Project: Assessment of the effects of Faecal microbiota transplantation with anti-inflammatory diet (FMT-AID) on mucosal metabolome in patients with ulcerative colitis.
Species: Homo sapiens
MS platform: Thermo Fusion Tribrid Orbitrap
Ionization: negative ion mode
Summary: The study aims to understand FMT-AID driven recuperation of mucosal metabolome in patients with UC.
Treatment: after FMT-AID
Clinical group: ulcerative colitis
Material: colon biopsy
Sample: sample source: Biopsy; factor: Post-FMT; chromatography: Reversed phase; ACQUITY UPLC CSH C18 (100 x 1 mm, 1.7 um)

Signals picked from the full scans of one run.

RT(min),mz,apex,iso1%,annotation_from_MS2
0.26,173.9261,1.4e5,-,
0.29,91.0035,5.2e6,-,
0.38,91.0035,5.0e6,-,
0.41,116.9284,1.9e6,-,
0.41,117.9285,2.1e5,9,
0.44,91.0035,5.3e6,-,
0.47,89.0242,1.6e6,-,C3H5O3-
0.47,100.9334,2.0e5,-,
0.47,144.9233,1.9e5,-,
0.50,158.9785,2.2e6,12,
0.50,288.9366,3.3e5,-,
0.50,115.9205,2.5e5,-,
0.50,130.9835,2.3e5,-,
0.52,226.9661,1.0e6,11,
0.52,128.9591,5.2e5,-,
0.52,294.9535,2.9e5,-,
0.52,362.9410,1.2e5,-,
0.55,378.9147,1.8e5,-,
0.55,142.9961,1.7e5,-,
0.55,310.9276,1.7e5,-,
0.58,112.9854,1.1e7,-,
0.58,264.9345,2.5e6,-,
0.58,280.9085,2.3e6,-,
0.58,348.8959,1.7e6,-,
0.58,248.9606,1.3e6,-,
0.58,180.9730,1.1e6,-,
0.58,196.9470,9.3e5,-,
0.58,296.8824,9.2e5,-,
0.58,130.9575,5.4e5,-,
0.58,212.9210,3.6e5,-,
0.58,316.9480,3.3e5,-,
0.61,128.9593,7.3e6,-,
0.61,154.0619,1.3e6,13,histidine; C6H9N3O2 [M-H]-
0.61,222.0496,4.0e5,-,
0.61,145.0981,1.2e5,-,
0.64,225.0613,5.3e6,11,
0.64,91.0037,2.7e6,-,
0.64,173.1043,1.8e6,-,C6H13N4O2-
0.64,132.0279,8.2e5,-,
0.64,275.9570,1.9e5,-,
0.64,105.0385,1.9e5,-,
0.67,145.0619,8.4e6,-,
0.67,118.0509,6.1e6,-,
0.67,140.0116,3.5e6,3,
0.67,228.0645,1.8e6,7,
0.67,284.0983,1.1e6,-,
0.67,307.0736,9.5e5,-,
0.67,304.0709,6.0e5,-,
0.67,74.0246,5.2e5,-,
0.67,127.0511,3.2e5,-,
0.67,79.9572,3.0e5,-,
0.67,281.0311,2.7e5,-,
0.67,113.0354,2.0e5,-,
0.67,125.0050,1.1e5,-,
0.70,132.0301,3.9e7,4,C4H6NO4-
0.70,91.0035,3.7e6,-,
0.70,147.0490,3.0e6,14,
0.70,249.0221,2.2e6,-,
0.70,102.0559,1.5e6,-,
0.70,88.0402,1.0e6,-,C3H6NO2-
0.70,179.0560,9.6e5,7,
0.70,286.0604,8.3e5,-,
0.70,287.0651,6.4e5,-,
0.70,168.0431,5.9e5,-,
0.70,265.0265,5.7e5,-,
0.70,239.0167,4.4e5,-,
0.70,299.1031,4.1e5,-,
0.70,326.1094,3.7e5,-,
0.70,139.9844,3.7e5,-,
0.70,202.0788,3.5e5,19,
0.70,114.0196,2.5e5,-,
0.70,146.0491,2.2e5,-,
0.70,161.0455,1.6e5,-,
0.70,146.0264,1.6e5,-,
0.70,71.0137,1.5e5,-,
0.70,113.0243,1.2e5,-,
0.73,124.0073,2.1e7,3,C2H7NO3S [M-H]-
0.73,215.0328,7.2e6,7,
0.73,96.9694,4.2e6,-,H2O4P-
0.73,244.0229,2.9e6,5,C5H11NO8P-
0.73,221.9843,2.3e6,-,
0.73,195.0510,2.3e6,6,
0.73,384.0372,1.6e6,8,
0.73,237.9888,1.0e6,-,
0.73,174.0883,8.4e5,-,C6H12N3O3-
0.73,230.0072,7.6e5,-,C4H9NO8P-
0.73,245.0434,7.4e5,8,
0.73,353.0898,4.8e5,-,
0.73,323.0789,4.7e5,-,
0.73,289.1155,4.5e5,-,
0.73,272.0655,3.6e5,-,
0.73,256.0499,3.2e5,-,
0.73,280.0358,2.8e5,-,
0.73,400.0417,2.5e5,-,
0.73,243.0389,2.5e5,-,
0.73,131.0825,2.3e5,-,
0.73,254.0342,2.2e5,-,
0.73,367.1360,2.0e5,-,
0.73,356.1200,1.8e5,-,
0.73,427.0892,1.7e5,-,
